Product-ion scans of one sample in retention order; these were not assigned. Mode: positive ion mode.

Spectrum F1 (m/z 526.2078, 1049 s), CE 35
mz:301.812 int:281 / mz:377.296 int:402 / mz:428.177 int:846 / mz:433.362 int:999 / mz:484.993 int:250 / mz:490.241 int:373 / mz:507.801 int:644 / mz:511.072 int:220

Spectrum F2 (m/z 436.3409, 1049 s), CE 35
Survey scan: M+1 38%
mz:148.876 int:25 / mz:191.245 int:21 / mz:347.033 int:24 / mz:390.740 int:84 / mz:392.161 int:999 / mz:396.162 int:22 / mz:400.954 int:63 / mz:419.084 int:39

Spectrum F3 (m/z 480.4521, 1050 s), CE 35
mz:198.240 int:584 / mz:400.100 int:244 / mz:410.766 int:363 / mz:420.803 int:489 / mz:432.933 int:776 / mz:437.974 int:999 / mz:462.257 int:320

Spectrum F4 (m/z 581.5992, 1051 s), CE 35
mz:472.052 int:137 / mz:490.843 int:202 / mz:492.781 int:114 / mz:540.490 int:42 / mz:553.009 int:130 / mz:559.156 int:999 / mz:563.278 int:508 / mz:564.614 int:303 / mz:565.241 int:106 / mz:572.635 int:257

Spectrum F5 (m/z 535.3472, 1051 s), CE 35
mz:264.964 int:53 / mz:267.083 int:188 / mz:281.164 int:481 / mz:519.259 int:999

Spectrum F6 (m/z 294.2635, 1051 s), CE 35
mz:248.955 int:999 / mz:275.867 int:43

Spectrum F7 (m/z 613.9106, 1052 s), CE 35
mz:596.064 int:999

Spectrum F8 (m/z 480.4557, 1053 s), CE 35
mz:278.095 int:339 / mz:299.160 int:374 / mz:330.994 int:245 / mz:366.724 int:300 / mz:381.775 int:328 / mz:400.004 int:411 / mz:422.050 int:341 / mz:434.012 int:999 / mz:439.267 int:676 / mz:445.259 int:171 / mz:462.440 int:734 / mz:471.389 int:696

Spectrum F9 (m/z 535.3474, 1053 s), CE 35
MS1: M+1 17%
mz:265.008 int:22 / mz:267.005 int:121 / mz:281.121 int:503 / mz:298.807 int:34 / mz:518.810 int:106 / mz:519.416 int:999

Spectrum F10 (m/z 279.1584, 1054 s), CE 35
mz:149.060 int:243 / mz:166.943 int:95 / mz:203.840 int:50 / mz:204.829 int:999 / mz:219.237 int:34 / mz:221.133 int:38 / mz:223.043 int:22 / mz:233.023 int:46 / mz:235.056 int:67 / mz:243.212 int:38 / mz:261.058 int:209 / mz:262.064 int:20

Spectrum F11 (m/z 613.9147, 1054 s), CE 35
mz:358.290 int:393 / mz:359.296 int:789 / mz:509.602 int:999 / mz:515.618 int:180 / mz:577.911 int:219 / mz:580.638 int:808 / mz:591.290 int:276

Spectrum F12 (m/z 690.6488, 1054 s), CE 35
mz:355.355 int:350 / mz:628.079 int:999 / mz:672.244 int:627

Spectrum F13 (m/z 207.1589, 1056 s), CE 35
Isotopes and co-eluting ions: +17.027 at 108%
mz:88.961 int:214 / mz:119.038 int:24 / mz:132.994 int:557 / mz:145.067 int:261 / mz:151.006 int:999 / mz:162.991 int:28 / mz:166.004 int:24 / mz:189.104 int:113 / mz:191.076 int:38

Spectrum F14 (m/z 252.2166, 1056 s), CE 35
mz:150.982 int:32 / mz:196.223 int:31 / mz:207.060 int:999 / mz:210.850 int:217 / mz:224.137 int:22 / mz:233.954 int:248 / mz:235.014 int:72 / mz:235.971 int:30

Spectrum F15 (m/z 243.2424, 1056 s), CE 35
mz:141.818 int:54 / mz:153.005 int:44 / mz:170.882 int:24 / mz:183.012 int:47 / mz:185.076 int:55 / mz:196.822 int:121 / mz:198.187 int:999 / mz:200.894 int:115 / mz:201.976 int:124 / mz:225.119 int:293

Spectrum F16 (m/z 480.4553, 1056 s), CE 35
mz:209.167 int:265 / mz:349.771 int:151 / mz:388.853 int:370 / mz:417.191 int:239 / mz:433.748 int:199 / mz:434.900 int:999 / mz:444.829 int:264 / mz:461.890 int:397 / mz:463.207 int:222

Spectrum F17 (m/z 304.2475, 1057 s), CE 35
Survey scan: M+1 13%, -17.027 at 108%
mz:198.942 int:95 / mz:258.769 int:58 / mz:262.846 int:146 / mz:286.280 int:630 / mz:286.939 int:999 / mz:289.234 int:23

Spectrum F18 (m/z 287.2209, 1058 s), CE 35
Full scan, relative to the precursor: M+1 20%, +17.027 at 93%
mz:124.988 int:224 / mz:133.020 int:189 / mz:145.040 int:178 / mz:150.915 int:223 / mz:154.869 int:192 / mz:163.132 int:158 / mz:174.985 int:296 / mz:198.996 int:342 / mz:213.095 int:166 / mz:223.044 int:709 / mz:225.020 int:999 / mz:241.284 int:139 / mz:245.159 int:189 / mz:245.851 int:152 / mz:269.274 int:891 / mz:270.062 int:260 / mz:271.106 int:806 / mz:273.072 int:187

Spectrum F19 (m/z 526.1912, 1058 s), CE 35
mz:438.261 int:480 / mz:466.974 int:726 / mz:479.684 int:765 / mz:481.957 int:906 / mz:491.104 int:847 / mz:507.860 int:999 / mz:508.839 int:827

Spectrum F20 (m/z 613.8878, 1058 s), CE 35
mz:287.206 int:530 / mz:355.194 int:802 / mz:357.652 int:345 / mz:595.166 int:999 / mz:595.837 int:637 / mz:597.471 int:907

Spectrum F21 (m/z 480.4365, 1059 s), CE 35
mz:269.003 int:509 / mz:398.864 int:282 / mz:418.811 int:274 / mz:420.964 int:468 / mz:425.902 int:249 / mz:438.819 int:151 / mz:452.923 int:266 / mz:457.690 int:600 / mz:459.526 int:290 / mz:461.932 int:999 / mz:462.849 int:860 / mz:465.017 int:339 / mz:477.721 int:627

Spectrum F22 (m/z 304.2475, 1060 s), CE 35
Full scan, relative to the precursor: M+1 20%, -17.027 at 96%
mz:95.030 int:35 / mz:98.858 int:51 / mz:112.983 int:126 / mz:148.857 int:32 / mz:151.159 int:64 / mz:169.163 int:26 / mz:171.811 int:70 / mz:199.137 int:334 / mz:241.098 int:110 / mz:245.114 int:36 / mz:247.980 int:38 / mz:255.094 int:35 / mz:258.191 int:101 / mz:259.039 int:138 / mz:262.844 int:999 / mz:276.929 int:55 / mz:280.215 int:31 / mz:287.242 int:691

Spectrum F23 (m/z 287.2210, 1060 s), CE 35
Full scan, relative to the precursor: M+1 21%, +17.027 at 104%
mz:124.928 int:235 / mz:162.113 int:119 / mz:163.032 int:190 / mz:174.868 int:410 / mz:189.093 int:89 / mz:199.030 int:258 / mz:217.101 int:104 / mz:218.158 int:104 / mz:223.130 int:294 / mz:224.925 int:358 / mz:227.035 int:128 / mz:242.252 int:128 / mz:242.893 int:118 / mz:245.821 int:352 / mz:248.998 int:100 / mz:269.217 int:999 / mz:270.136 int:244 / mz:271.028 int:92

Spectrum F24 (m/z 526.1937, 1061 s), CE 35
mz:242.859 int:735 / mz:393.894 int:542 / mz:447.049 int:423 / mz:466.820 int:632 / mz:484.530 int:493 / mz:485.956 int:251 / mz:488.943 int:406 / mz:508.031 int:406 / mz:508.886 int:999

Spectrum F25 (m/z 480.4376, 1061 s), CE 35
mz:306.098 int:110 / mz:391.803 int:76 / mz:400.169 int:231 / mz:425.474 int:264 / mz:434.734 int:999 / mz:438.473 int:97 / mz:462.005 int:353 / mz:465.128 int:135

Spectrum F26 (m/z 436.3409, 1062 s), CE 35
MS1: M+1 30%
mz:148.954 int:40 / mz:391.191 int:999

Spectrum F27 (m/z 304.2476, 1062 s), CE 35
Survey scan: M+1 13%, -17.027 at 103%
mz:199.152 int:91 / mz:240.990 int:26 / mz:244.250 int:20 / mz:257.903 int:126 / mz:259.153 int:36 / mz:262.923 int:288 / mz:276.259 int:30 / mz:277.062 int:45 / mz:286.121 int:220 / mz:286.777 int:999

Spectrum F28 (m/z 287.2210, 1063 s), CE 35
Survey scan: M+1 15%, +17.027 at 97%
mz:98.981 int:216 / mz:110.954 int:156 / mz:124.950 int:391 / mz:126.092 int:142 / mz:141.845 int:300 / mz:171.214 int:150 / mz:174.887 int:420 / mz:199.070 int:752 / mz:213.023 int:309 / mz:223.004 int:767 / mz:225.020 int:999 / mz:242.241 int:167 / mz:245.182 int:558 / mz:269.169 int:903 / mz:270.303 int:513 / mz:270.991 int:542 / mz:273.183 int:160 / mz:274.079 int:188

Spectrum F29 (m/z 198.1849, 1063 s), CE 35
mz:67.049 int:184 / mz:69.037 int:459 / mz:72.031 int:204 / mz:78.972 int:175 / mz:80.949 int:503 / mz:82.996 int:999 / mz:86.052 int:249 / mz:93.043 int:395 / mz:94.985 int:419 / mz:97.010 int:838 / mz:100.058 int:420 / mz:107.023 int:760 / mz:111.003 int:387 / mz:114.074 int:263 / mz:121.108 int:613 / mz:124.984 int:208 / mz:128.103 int:290 / mz:180.026 int:188

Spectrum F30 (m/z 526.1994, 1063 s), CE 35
mz:340.138 int:251 / mz:356.068 int:447 / mz:428.008 int:386 / mz:436.015 int:336 / mz:484.826 int:545 / mz:485.446 int:999 / mz:489.845 int:312 / mz:508.902 int:414

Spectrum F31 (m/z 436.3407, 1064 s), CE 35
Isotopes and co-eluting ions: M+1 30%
mz:390.400 int:167 / mz:391.144 int:999

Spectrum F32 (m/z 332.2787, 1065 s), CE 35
mz:151.890 int:37 / mz:176.926 int:25 / mz:206.165 int:34 / mz:223.082 int:38 / mz:245.201 int:38 / mz:253.912 int:108 / mz:255.767 int:71 / mz:269.204 int:83 / mz:271.841 int:21 / mz:286.126 int:49 / mz:290.917 int:364 / mz:291.914 int:63 / mz:296.017 int:32 / mz:299.840 int:23 / mz:300.714 int:23 / mz:313.993 int:999

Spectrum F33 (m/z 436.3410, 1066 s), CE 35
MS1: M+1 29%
mz:149.049 int:37 / mz:391.130 int:999

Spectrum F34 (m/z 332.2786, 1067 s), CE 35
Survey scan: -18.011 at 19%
mz:129.121 int:73 / mz:250.190 int:155 / mz:254.037 int:49 / mz:255.143 int:97 / mz:268.999 int:102 / mz:273.073 int:86 / mz:285.693 int:72 / mz:287.015 int:361 / mz:289.043 int:147 / mz:290.929 int:553 / mz:295.068 int:59 / mz:296.303 int:54 / mz:297.085 int:172 / mz:307.140 int:73 / mz:313.224 int:368 / mz:313.968 int:999 / mz:314.996 int:88 / mz:318.067 int:43

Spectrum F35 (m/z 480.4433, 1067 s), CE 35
mz:372.768 int:189 / mz:392.966 int:223 / mz:420.119 int:344 / mz:420.886 int:107 / mz:435.113 int:154 / mz:438.726 int:479 / mz:439.675 int:154 / mz:462.027 int:999 / mz:463.776 int:73 / mz:465.895 int:84

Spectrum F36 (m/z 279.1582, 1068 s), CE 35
mz:95.070 int:23 / mz:122.877 int:27 / mz:148.932 int:331 / mz:166.950 int:83 / mz:173.092 int:36 / mz:183.043 int:24 / mz:204.074 int:81 / mz:204.857 int:999 / mz:221.227 int:23 / mz:232.931 int:64 / mz:237.048 int:52 / mz:237.963 int:183 / mz:251.046 int:36 / mz:260.950 int:221

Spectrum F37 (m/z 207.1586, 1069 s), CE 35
mz:88.979 int:229 / mz:104.977 int:22 / mz:107.082 int:22 / mz:122.985 int:27 / mz:132.958 int:663 / mz:144.954 int:398 / mz:149.022 int:24 / mz:151.000 int:999 / mz:161.039 int:31 / mz:163.026 int:32 / mz:189.059 int:173 / mz:190.925 int:38

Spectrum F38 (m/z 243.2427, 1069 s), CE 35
mz:120.988 int:38 / mz:135.043 int:94 / mz:141.851 int:42 / mz:152.907 int:64 / mz:159.164 int:38 / mz:171.199 int:48 / mz:183.069 int:55 / mz:185.057 int:56 / mz:197.031 int:148 / mz:198.179 int:999 / mz:198.841 int:33 / mz:200.766 int:177 / mz:201.993 int:62 / mz:207.146 int:35 / mz:212.950 int:85 / mz:215.030 int:39 / mz:225.149 int:621 / mz:227.110 int:72

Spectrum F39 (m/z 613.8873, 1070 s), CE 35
mz:345.160 int:157 / mz:357.706 int:251 / mz:358.360 int:754 / mz:452.775 int:355 / mz:502.074 int:245 / mz:555.055 int:251 / mz:575.326 int:251 / mz:597.285 int:999

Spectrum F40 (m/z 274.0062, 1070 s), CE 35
mz:149.155 int:185 / mz:159.012 int:93 / mz:161.198 int:88 / mz:162.046 int:107 / mz:163.045 int:280 / mz:175.138 int:117 / mz:175.945 int:115 / mz:176.982 int:93 / mz:189.067 int:120 / mz:201.178 int:78 / mz:203.232 int:294 / mz:217.117 int:303 / mz:218.108 int:132 / mz:231.269 int:78 / mz:232.228 int:111 / mz:233.014 int:662 / mz:255.016 int:166 / mz:255.945 int:999

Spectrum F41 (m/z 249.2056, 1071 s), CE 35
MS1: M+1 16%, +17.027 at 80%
mz:100.951 int:55 / mz:114.925 int:300 / mz:116.966 int:118 / mz:132.961 int:21 / mz:158.970 int:26 / mz:173.001 int:999 / mz:174.974 int:66 / mz:230.967 int:131

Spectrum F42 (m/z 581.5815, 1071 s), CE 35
mz:457.318 int:235 / mz:521.691 int:648 / mz:537.665 int:668 / mz:563.382 int:999 / mz:564.236 int:695 / mz:566.330 int:284

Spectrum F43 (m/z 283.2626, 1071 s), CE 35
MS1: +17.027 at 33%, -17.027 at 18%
mz:94.942 int:186 / mz:96.946 int:60 / mz:107.075 int:57 / mz:108.993 int:154 / mz:121.012 int:148 / mz:123.051 int:88 / mz:135.113 int:223 / mz:149.053 int:161 / mz:151.190 int:58 / mz:152.985 int:45 / mz:163.022 int:91 / mz:177.116 int:42 / mz:213.150 int:36 / mz:236.909 int:48 / mz:241.061 int:107 / mz:247.198 int:440 / mz:265.069 int:999 / mz:266.985 int:190

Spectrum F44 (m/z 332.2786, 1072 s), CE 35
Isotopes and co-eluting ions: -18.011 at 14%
mz:95.065 int:36 / mz:141.059 int:28 / mz:251.284 int:25 / mz:254.938 int:45 / mz:256.114 int:207 / mz:269.092 int:77 / mz:272.908 int:28 / mz:273.869 int:30 / mz:278.195 int:45 / mz:287.091 int:171 / mz:288.224 int:105 / mz:289.198 int:135 / mz:290.956 int:305 / mz:305.665 int:38 / mz:313.867 int:999 / mz:314.947 int:233

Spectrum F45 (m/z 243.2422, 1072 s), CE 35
mz:105.007 int:27 / mz:123.099 int:24 / mz:141.966 int:91 / mz:152.974 int:38 / mz:159.210 int:38 / mz:171.147 int:22 / mz:174.889 int:24 / mz:182.865 int:23 / mz:196.913 int:119 / mz:198.151 int:999 / mz:200.989 int:252 / mz:201.819 int:168 / mz:211.135 int:25 / mz:214.099 int:36 / mz:225.158 int:568 / mz:227.072 int:33

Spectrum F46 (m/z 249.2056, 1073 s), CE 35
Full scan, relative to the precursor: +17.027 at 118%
mz:100.921 int:64 / mz:114.917 int:296 / mz:116.942 int:120 / mz:173.029 int:999 / mz:174.961 int:102 / mz:193.116 int:26 / mz:230.928 int:136

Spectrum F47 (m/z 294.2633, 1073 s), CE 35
mz:172.966 int:23 / mz:248.988 int:999 / mz:252.917 int:20 / mz:276.120 int:27

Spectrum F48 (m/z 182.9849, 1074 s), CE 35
mz:105.025 int:24 / mz:123.015 int:34 / mz:141.895 int:999 / mz:165.005 int:42

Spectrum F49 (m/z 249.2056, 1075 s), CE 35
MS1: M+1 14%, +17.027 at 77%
mz:100.934 int:46 / mz:114.951 int:311 / mz:116.931 int:123 / mz:159.030 int:24 / mz:172.913 int:999 / mz:174.895 int:97 / mz:193.205 int:39 / mz:202.930 int:23 / mz:230.930 int:126

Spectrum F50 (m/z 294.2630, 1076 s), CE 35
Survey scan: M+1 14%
mz:173.028 int:24 / mz:249.009 int:999 / mz:252.978 int:33 / mz:275.938 int:27

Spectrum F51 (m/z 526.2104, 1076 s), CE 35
mz:198.086 int:363 / mz:425.864 int:602 / mz:487.725 int:274 / mz:507.798 int:959 / mz:508.829 int:999

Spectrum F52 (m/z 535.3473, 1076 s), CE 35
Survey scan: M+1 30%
mz:267.175 int:134 / mz:281.162 int:381 / mz:298.791 int:33 / mz:516.813 int:30 / mz:519.207 int:999

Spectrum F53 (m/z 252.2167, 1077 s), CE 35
mz:151.013 int:31 / mz:205.924 int:31 / mz:207.064 int:999 / mz:211.064 int:162 / mz:228.953 int:47 / mz:233.933 int:358 / mz:234.985 int:52

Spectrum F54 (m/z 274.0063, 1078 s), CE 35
mz:148.971 int:494 / mz:150.132 int:112 / mz:161.211 int:339 / mz:177.089 int:138 / mz:211.184 int:93 / mz:213.166 int:338 / mz:217.172 int:674 / mz:218.096 int:74 / mz:222.977 int:55 / mz:227.884 int:82 / mz:229.877 int:206 / mz:233.065 int:255 / mz:249.980 int:67 / mz:255.137 int:554 / mz:256.110 int:999 / mz:256.835 int:120 / mz:259.078 int:103

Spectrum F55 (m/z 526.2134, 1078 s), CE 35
mz:437.918 int:407 / mz:455.685 int:423 / mz:467.074 int:999 / mz:480.825 int:554 / mz:481.759 int:542

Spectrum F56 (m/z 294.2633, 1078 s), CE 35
mz:249.102 int:999 / mz:252.965 int:23 / mz:275.995 int:32

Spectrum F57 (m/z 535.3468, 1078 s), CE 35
mz:266.997 int:62 / mz:281.064 int:357 / mz:282.968 int:27 / mz:463.159 int:30 / mz:516.800 int:21 / mz:519.376 int:999

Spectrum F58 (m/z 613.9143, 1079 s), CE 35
mz:268.309 int:487 / mz:355.935 int:958 / mz:535.796 int:554 / mz:540.146 int:536 / mz:572.167 int:487 / mz:585.797 int:999

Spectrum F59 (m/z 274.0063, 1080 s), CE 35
mz:116.870 int:62 / mz:143.087 int:190 / mz:149.108 int:175 / mz:162.972 int:183 / mz:164.204 int:107 / mz:175.135 int:390 / mz:177.975 int:95 / mz:189.168 int:242 / mz:201.078 int:105 / mz:217.237 int:452 / mz:218.113 int:91 / mz:230.064 int:86 / mz:232.923 int:365 / mz:248.067 int:155 / mz:251.053 int:167 / mz:255.855 int:999 / mz:256.868 int:274 / mz:257.922 int:150

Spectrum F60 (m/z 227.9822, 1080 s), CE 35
mz:97.048 int:22 / mz:169.140 int:20 / mz:186.883 int:999 / mz:191.022 int:30 / mz:209.126 int:35 / mz:210.004 int:100

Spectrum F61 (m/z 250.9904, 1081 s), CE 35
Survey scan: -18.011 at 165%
mz:116.899 int:70 / mz:175.058 int:39 / mz:204.930 int:46 / mz:208.934 int:24 / mz:209.949 int:26 / mz:232.913 int:999 / mz:235.918 int:30

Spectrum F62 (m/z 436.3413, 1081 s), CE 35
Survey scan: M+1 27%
mz:260.715 int:24 / mz:378.347 int:58 / mz:383.347 int:27 / mz:390.914 int:45 / mz:392.096 int:999 / mz:419.250 int:58 / mz:420.116 int:62

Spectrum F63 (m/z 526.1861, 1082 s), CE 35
mz:228.210 int:841 / mz:408.166 int:308 / mz:410.994 int:638 / mz:414.099 int:228 / mz:430.760 int:736 / mz:467.242 int:769 / mz:470.992 int:720 / mz:479.682 int:871 / mz:480.960 int:664 / mz:482.769 int:281 / mz:484.880 int:307 / mz:507.712 int:999

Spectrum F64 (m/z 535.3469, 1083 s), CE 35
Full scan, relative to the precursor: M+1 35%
mz:264.936 int:32 / mz:267.065 int:168 / mz:281.042 int:584 / mz:298.912 int:26 / mz:480.746 int:24 / mz:489.185 int:23 / mz:516.773 int:21 / mz:519.299 int:999

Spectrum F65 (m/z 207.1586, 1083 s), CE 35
mz:88.945 int:228 / mz:100.982 int:25 / mz:132.954 int:509 / mz:145.060 int:307 / mz:149.099 int:22 / mz:151.031 int:999 / mz:164.976 int:23 / mz:166.044 int:25 / mz:189.112 int:83 / mz:191.041 int:34

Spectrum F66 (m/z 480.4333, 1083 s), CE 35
mz:372.124 int:580 / mz:372.823 int:163 / mz:382.326 int:293 / mz:419.998 int:280 / mz:421.828 int:236 / mz:433.844 int:739 / mz:438.468 int:269 / mz:444.043 int:262 / mz:462.045 int:999 / mz:463.164 int:854

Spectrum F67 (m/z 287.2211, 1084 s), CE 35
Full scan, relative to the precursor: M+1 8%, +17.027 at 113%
mz:118.986 int:288 / mz:124.985 int:404 / mz:174.873 int:692 / mz:188.986 int:215 / mz:199.023 int:524 / mz:209.135 int:186 / mz:223.004 int:529 / mz:224.956 int:827 / mz:228.005 int:185 / mz:230.996 int:220 / mz:241.027 int:325 / mz:245.227 int:170 / mz:246.017 int:159 / mz:246.891 int:319 / mz:263.899 int:201 / mz:269.088 int:955 / mz:269.973 int:999 / mz:271.100 int:341

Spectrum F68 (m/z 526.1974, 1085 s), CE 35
mz:367.936 int:552 / mz:446.772 int:229 / mz:480.173 int:274 / mz:490.912 int:441 / mz:495.807 int:440 / mz:508.093 int:887 / mz:508.924 int:313 / mz:517.802 int:999

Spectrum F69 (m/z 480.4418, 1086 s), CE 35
mz:400.274 int:202 / mz:418.008 int:131 / mz:421.313 int:184 / mz:424.696 int:925 / mz:437.071 int:287 / mz:438.804 int:293 / mz:461.368 int:873 / mz:462.093 int:999 / mz:463.432 int:542

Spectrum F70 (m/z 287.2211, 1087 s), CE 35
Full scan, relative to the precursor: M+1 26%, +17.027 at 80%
mz:110.968 int:239 / mz:160.969 int:463 / mz:174.938 int:850 / mz:177.081 int:216 / mz:187.062 int:254 / mz:189.030 int:506 / mz:199.051 int:243 / mz:223.072 int:537 / mz:224.824 int:630 / mz:227.101 int:214 / mz:241.242 int:182 / mz:242.108 int:146 / mz:245.152 int:358 / mz:245.971 int:313 / mz:264.021 int:158 / mz:269.130 int:999 / mz:270.145 int:467 / mz:272.343 int:267

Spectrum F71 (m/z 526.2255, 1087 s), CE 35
mz:292.011 int:409 / mz:399.919 int:210 / mz:453.763 int:116 / mz:464.136 int:165 / mz:467.309 int:487 / mz:471.977 int:130 / mz:479.968 int:216 / mz:491.085 int:342 / mz:508.089 int:999 / mz:509.320 int:294

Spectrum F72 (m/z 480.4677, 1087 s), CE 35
mz:381.785 int:384 / mz:407.875 int:112 / mz:433.754 int:262 / mz:438.801 int:135 / mz:461.325 int:435 / mz:462.022 int:431 / mz:462.780 int:819 / mz:465.220 int:339 / mz:474.762 int:999

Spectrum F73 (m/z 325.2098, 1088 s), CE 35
mz:212.076 int:33 / mz:213.031 int:40 / mz:268.140 int:405 / mz:269.148 int:999 / mz:279.852 int:26 / mz:307.116 int:22

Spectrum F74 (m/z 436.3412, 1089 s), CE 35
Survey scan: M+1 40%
mz:278.982 int:30 / mz:390.928 int:999

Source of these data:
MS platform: LTQ-FT (Thermo Fisher Scientific)
Sample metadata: a blank or control run
Project: LC-MS analysis of parsley
Repository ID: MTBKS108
